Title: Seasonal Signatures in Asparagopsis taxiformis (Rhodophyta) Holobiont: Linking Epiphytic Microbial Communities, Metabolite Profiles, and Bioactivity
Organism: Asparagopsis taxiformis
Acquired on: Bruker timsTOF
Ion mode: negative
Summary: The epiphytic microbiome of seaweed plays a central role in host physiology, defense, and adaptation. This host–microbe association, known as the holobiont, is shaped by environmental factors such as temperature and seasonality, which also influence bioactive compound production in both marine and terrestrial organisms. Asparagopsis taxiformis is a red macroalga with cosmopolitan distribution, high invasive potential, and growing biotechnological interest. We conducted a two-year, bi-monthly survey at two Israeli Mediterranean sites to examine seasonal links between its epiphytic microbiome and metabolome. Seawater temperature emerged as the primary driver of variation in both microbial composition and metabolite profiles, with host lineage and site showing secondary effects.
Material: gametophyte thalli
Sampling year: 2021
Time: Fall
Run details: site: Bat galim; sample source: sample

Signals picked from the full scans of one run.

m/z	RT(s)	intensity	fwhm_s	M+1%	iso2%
552.6798	332	2.3e3	13	-	-
580.6963	334	2.0e3	37	-	-
426.8495	334	2.0e3	6	-	-
404.8439	334	1.8e3	6	-	-
584.6900	334	1.8e3	13	-	-
356.7178	335	3.8e3	7	-	-
564.6956	335	2.3e3	4	-	-
582.6935	335	2.0e3	31	-	-
500.6475	336	3.1e3	10	-	-
354.7202	336	2.9e3	8	-	-
536.6680	336	2.5e3	6	-	-
468.7596	336	2.3e3	7	-	-
466.7616	336	2.0e3	6	-	-
362.7528	336	1.8e3	6	-	-
440.6803	337	5.6e3	7	-	-
622.5393	337	5.4e3	8	-	-
498.6502	337	4.4e3	8	-	-
284.8419	337	3.7e3	29	-	-
620.5417	337	3.6e3	9	-	-
836.4663	337	3.4e3	8	-	-
838.4642	337	3.0e3	7	-	-
496.6523	337	2.7e3	10	-	-
834.4680	337	2.7e3	6	-	-
626.5358	337	1.7e3	6	-	-
446.6729	337	1.6e3	4	-	-
464.7665	337	1.2e3	4	-	-
280.8459	338	3.7e3	35	-	-
624.5377	338	3.5e3	9	-	-
472.8378	338	2.6e3	4	-	-
474.8364	338	2.5e3	6	-	-
388.8514	338	2.2e3	6	-	-
360.7547	338	1.7e3	5	-	-
618.5434	338	1.5e3	7	-	-
238.7539	338	1.5e3	11	-	-
496.7296	339	4.5e3	9	-	-
238.8352	339	3.7e3	6	-	-
498.7274	339	2.8e3	8	-	-
208.0616	339	2.1e3	7	-	-
314.8523	339	1.8e3	5	-	-
242.8309	340	4.7e3	7	-	-
